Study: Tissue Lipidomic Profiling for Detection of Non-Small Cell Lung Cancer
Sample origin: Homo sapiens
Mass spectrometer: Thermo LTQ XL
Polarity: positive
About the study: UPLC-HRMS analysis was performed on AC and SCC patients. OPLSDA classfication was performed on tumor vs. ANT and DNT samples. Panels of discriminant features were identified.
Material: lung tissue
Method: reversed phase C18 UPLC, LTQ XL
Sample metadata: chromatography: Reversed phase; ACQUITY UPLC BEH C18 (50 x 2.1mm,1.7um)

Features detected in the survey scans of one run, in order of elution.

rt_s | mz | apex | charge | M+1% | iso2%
894 | 679.6696 | 2.2e4 | 1 | 52 | -
894 | 855.6842 | 2.1e4 | - | - | -
895 | 680.4794 | 1.2e5 | 1 | 44 | -
895 | 619.5264 | 1.2e5 | 1 | 30 | -
895 | 1216.0633 | 5.9e4 | 1 | 88 | 29
895 | 642.6035 | 5.1e4 | 1 | 55 | -
895 | 1211.1068 | 4.3e4 | 1 | 87 | 34
895 | 635.6431 | 2.9e4 | 1 | 51 | -
895 | 812.6971 | 2.6e4 | - | - | -
895 | 874.6634 | 2.5e4 | 1 | 53 | -
895 | 801.7526 | 2.3e4 | 1 | 61 | -
895 | 635.5000 | 1.9e4 | - | - | -
896 | 1242.0788 | 6.8e4 | 1 | 79 | 27
896 | 1237.1234 | 4.8e4 | 1 | 80 | 41
896 | 714.6031 | 3.3e4 | 1 | 50 | -
896 | 857.7071 | 2.7e4 | 1 | 34 | -
896 | 661.5153 | 2.7e4 | - | - | -
896 | 658.5771 | 2.6e4 | - | - | -
896 | 638.6071 | 2.4e4 | 1 | 41 | 75
897 | 645.5416 | 1.2e5 | 1 | 36 | 13
897 | 684.5924 | 4.5e4 | 1 | 40 | -
897 | 801.6517 | 4.0e4 | - | - | -
897 | 634.5398 | 2.5e4 | - | - | -
897 | 742.6337 | 2.1e4 | 1 | 37 | -
897 | 852.7150 | 1.9e4 | 1 | 73 | -
898 | 668.6181 | 1.2e5 | 1 | 43 | -
898 | 831.6933 | 1.0e5 | 1 | 40 | -
898 | 406.3283 | 5.9e4 | - | - | -
898 | 740.6187 | 3.9e4 | 1 | 47 | -
898 | 860.6506 | 3.2e4 | 1 | 52 | -
898 | 1268.0943 | 3.0e4 | 1 | 80 | 48
898 | 824.6936 | 2.1e4 | 1 | 64 | -
898 | 610.5390 | 2.0e4 | 1 | 40 | -
898 | 852.6437 | 2.0e4 | 1 | 39 | -
898 | 671.5567 | 1.8e4 | - | - | -
899 | 784.6212 | 1.3e5 | 1 | 46 | 12
899 | 838.6298 | 3.1e4 | 1 | 61 | -
899 | 624.5917 | 2.7e4 | 1 | 42 | -
899 | 443.4195 | 2.6e4 | - | - | -
899 | 1263.1444 | 2.1e4 | 1 | 79 | 41
899 | 654.6145 | 1.9e4 | - | - | -
899 | 898.6505 | 4.2e4 | 1 | 53 | -
899 | 580.6014 | 4.2e4 | 1 | 40 | -
899 | 732.5885 | 3.3e4 | 1 | 42 | -
899 | 636.5552 | 2.7e4 | 1 | 40 | -
899 | 990.7422 | 2.3e4 | 1 | 90 | -
899 | 656.5813 | 2.0e4 | - | - | -
900 | 677.6911 | 1.1e5 | 1 | 43 | -
900 | 692.6173 | 8.1e4 | 1 | 49 | -
900 | 1153.8275 | 4.2e4 | 1 | 61 | 28
900 | 651.6745 | 2.9e4 | 1 | 63 | -
900 | 765.6428 | 2.3e4 | - | - | -
901 | 1136.8014 | 1.9e5 | 1 | 55 | 23
901 | 658.6479 | 2.5e4 | 1 | 45 | -
901 | 1158.7812 | 1.8e4 | 1 | 68 | -
902 | 810.6362 | 1.3e5 | 1 | 49 | 10
902 | 830.7049 | 7.9e4 | - | - | -
902 | 373.3418 | 3.3e4 | - | - | -
902 | 820.6608 | 2.1e4 | - | - | -
903 | 772.2730 | 1.2e5 | 1 | 61 | 34
903 | 860.6351 | 9.6e4 | 1 | 51 | 12
904 | 1294.3618 | 4.2e4 | 1 | 117 | -
905 | 674.6239 | 1.4e5 | 1 | 39 | 10
905 | 920.7086 | 1.2e5 | 1 | 50 | 17
905 | 719.6815 | 4.3e4 | - | - | -
905 | 720.6846 | 3.3e4 | - | - | -
905 | 686.5836 | 3.3e4 | - | - | -
905 | 690.6545 | 2.1e4 | - | - | -
905 | 1280.2578 | 1.9e4 | 1 | 119 | -
905 | 1000.7617 | 1.8e4 | 1 | 57 | -
905 | 612.5940 | 1.8e4 | - | - | -
906 | 1296.2499 | 2.3e5 | 1 | 102 | 40
906 | 1318.2318 | 9.7e4 | 1 | 115 | 45
906 | 1304.2348 | 9.6e4 | 1 | 80 | 37
906 | 707.7008 | 8.0e4 | 1 | 45 | -
906 | 691.6508 | 7.3e4 | 1 | 47 | 26
906 | 748.6601 | 3.7e4 | 1 | 40 | -
906 | 1074.7705 | 3.4e4 | 1 | 79 | -
906 | 1031.9654 | 3.3e4 | 1 | 62 | -
906 | 1267.1449 | 3.0e4 | 1 | 69 | 34
906 | 706.6800 | 2.7e4 | - | - | -
906 | 673.6281 | 2.6e4 | - | - | -
906 | 1303.2362 | 2.5e4 | - | - | -
906 | 733.6967 | 2.3e4 | 1 | 67 | -
906 | 814.6311 | 2.3e4 | - | - | -
906 | 716.6706 | 2.2e4 | 1 | 41 | -
906 | 199.0797 | 2.2e4 | - | - | -
906 | 1100.7863 | 2.0e4 | 1 | 73 | -
906 | 1293.1599 | 2.0e4 | - | - | -
907 | 818.6618 | 1.1e5 | 1 | 45 | 16
907 | 804.7043 | 5.0e4 | 1 | 27 | -
907 | 162.1592 | 1.9e4 | - | - | -
908 | 1292.2152 | 2.8e4 | - | - | -
908 | 648.6739 | 2.4e4 | - | - | -
908 | 924.6654 | 2.0e4 | - | - | -
908 | 893.7187 | 2.0e4 | - | - | -
908 | 796.3256 | 1.8e4 | - | - | -
908 | 832.6773 | 1.8e4 | - | - | -
908 | 674.6429 | 1.1e5 | 1 | 47 | -
908 | 815.6475 | 1.1e5 | 1 | 44 | 28
908 | 815.7616 | 8.8e4 | 1 | 64 | 16
908 | 604.6006 | 7.6e4 | - | - | -
908 | 1270.2317 | 6.1e4 | 1 | 101 | -
908 | 197.1573 | 4.6e4 | - | - | -
908 | 815.5780 | 4.4e4 | 1 | 56 | -
908 | 815.6031 | 4.1e4 | - | - | -
908 | 1463.3193 | 2.9e4 | 1 | 136 | -
908 | 815.8864 | 2.5e4 | 1 | 48 | -
908 | 668.6729 | 2.3e4 | - | - | -
908 | 816.8152 | 2.1e4 | - | - | -
908 | 828.7088 | 2.0e4 | - | - | -
909 | 896.7087 | 1.5e5 | 1 | 54 | 14
909 | 1485.3022 | 5.4e4 | 1 | 108 | 59
909 | 644.5945 | 4.6e4 | 1 | 52 | -
909 | 654.6382 | 2.1e4 | - | - | -
909 | 204.0530 | 1.9e4 | - | - | -
910 | 1471.3054 | 3.3e4 | 1 | 76 | 56
910 | 816.8494 | 2.8e4 | - | - | -
910 | 204.1783 | 2.5e4 | - | - | -
910 | 816.1482 | 2.0e4 | 3 | 76 | -
910 | 840.6993 | 2.0e4 | - | - | -
910 | 815.4030 | 1.8e4 | 2 | 159 | -
910 | 815.4463 | 1.8e4 | 2 | 94 | -
911 | 816.7290 | 1.0e5 | - | - | -
911 | 203.9278 | 5.1e4 | 2 | 17 | -
911 | 818.7277 | 3.4e4 | - | - | -
911 | 1293.2180 | 2.9e4 | 1 | 42 | -
911 | 815.4946 | 2.7e4 | 3 | 119 | -
911 | 1278.2232 | 2.0e4 | - | - | -
911 | 429.6215 | 1.8e4 | - | - | -
912 | 815.8074 | 6.1e4 | 1 | 52 | -
912 | 100.6971 | 5.2e4 | - | - | -
912 | 866.6973 | 5.0e4 | 1 | 68 | -
912 | 482.9528 | 4.5e4 | 2 | 74 | -
912 | 197.1542 | 4.2e4 | - | - | -
912 | 273.4869 | 3.0e4 | - | - | -
912 | 605.6048 | 2.9e4 | - | - | -
912 | 816.6062 | 2.4e4 | - | - | -
912 | 815.8408 | 2.3e4 | - | - | -
912 | 934.2875 | 1.9e4 | 1 | 62 | -
912 | 796.3356 | 1.9e4 | - | - | -
912 | 815.4573 | 1.8e4 | - | - | -
913 | 828.6457 | 1.5e5 | 1 | 48 | 13
913 | 667.6697 | 5.2e4 | - | - | -
913 | 815.8589 | 2.9e4 | 1 | 42 | -
913 | 632.6191 | 2.8e4 | - | - | -
913 | 100.8082 | 2.5e4 | - | - | -
913 | 649.6510 | 1.8e4 | - | - | -
914 | 816.6249 | 3.1e4 | - | - | -
914 | 817.6807 | 2.5e4 | - | - | -
915 | 852.6460 | 1.6e5 | 1 | 49 | 23
915 | 773.6522 | 2.5e4 | 1 | 53 | -
916 | 676.6232 | 1.7e5 | 1 | 42 | 9
916 | 1050.7709 | 3.7e4 | 1 | 61 | -
916 | 700.6224 | 2.1e4 | 1 | 51 | -
916 | 684.6481 | 2.1e4 | - | - | -
916 | 932.7449 | 2.0e4 | 1 | 57 | -
917 | 862.6665 | 2.6e4 | 1 | 72 | -
917 | 726.6381 | 2.1e4 | - | - | -
918 | 794.6855 | 4.3e4 | 1 | 52 | -
918 | 536.5745 | 2.9e4 | 1 | 46 | -
918 | 839.6995 | 2.2e4 | - | - | -
918 | 896.6316 | 2.0e4 | 1 | 68 | -
919 | 620.6333 | 1.4e5 | 1 | 27 | -
919 | 1368.3800 | 4.5e4 | 1 | 124 | -
919 | 367.3354 | 2.7e4 | - | - | -
920 | 834.6769 | 7.1e4 | 1 | 58 | 20
920 | 710.6433 | 2.6e4 | - | - | -
921 | 624.6283 | 1.2e5 | 1 | 34 | -
921 | 1026.7723 | 9.4e4 | 1 | 64 | 22
921 | 828.6808 | 3.1e4 | 1 | 54 | -
921 | 858.6933 | 2.7e4 | 1 | 58 | -
922 | 662.6441 | 1.6e5 | 1 | 35 | -
922 | 814.6870 | 6.0e4 | - | - | -
922 | 702.6386 | 3.5e4 | 1 | 59 | -
923 | 663.5700 | 5.0e4 | 1 | 44 | -
923 | 728.6541 | 3.9e4 | 1 | 45 | -
924 | 819.7217 | 4.8e4 | 1 | 18 | -
925 | 668.6541 | 8.5e4 | 1 | 40 | 10
925 | 708.6276 | 2.2e4 | - | - | -
925 | 690.5802 | 1.9e4 | 1 | 47 | -
926 | 658.6096 | 5.1e4 | 1 | 40 | -
926 | 995.7775 | 1.1e5 | 1 | 62 | -
926 | 1021.7935 | 9.4e4 | 1 | 72 | -
926 | 1076.7876 | 6.0e4 | 1 | 77 | -
926 | 681.6856 | 4.6e4 | 1 | 43 | -
926 | 618.6171 | 3.7e4 | 1 | 44 | -
926 | 786.6560 | 2.1e4 | - | - | -
926 | 652.6230 | 2.0e4 | 1 | 42 | -
927 | 804.6846 | 2.0e5 | 1 | 38 | 10
927 | 694.6331 | 5.2e4 | 1 | 51 | -
927 | 1102.8022 | 3.3e4 | 1 | 82 | -
927 | 197.1511 | 2.5e4 | - | - | -
928 | 647.5571 | 6.0e4 | 1 | 34 | -
928 | 836.6517 | 4.0e4 | 1 | 50 | -
929 | 666.6388 | 6.7e4 | 1 | 35 | -
929 | 670.6341 | 5.2e4 | 1 | 41 | -
929 | 668.6181 | 5.2e4 | 1 | 39 | -
929 | 760.6432 | 3.4e4 | 1 | 65 | -
929 | 186.0435 | 3.3e4 | - | - | -
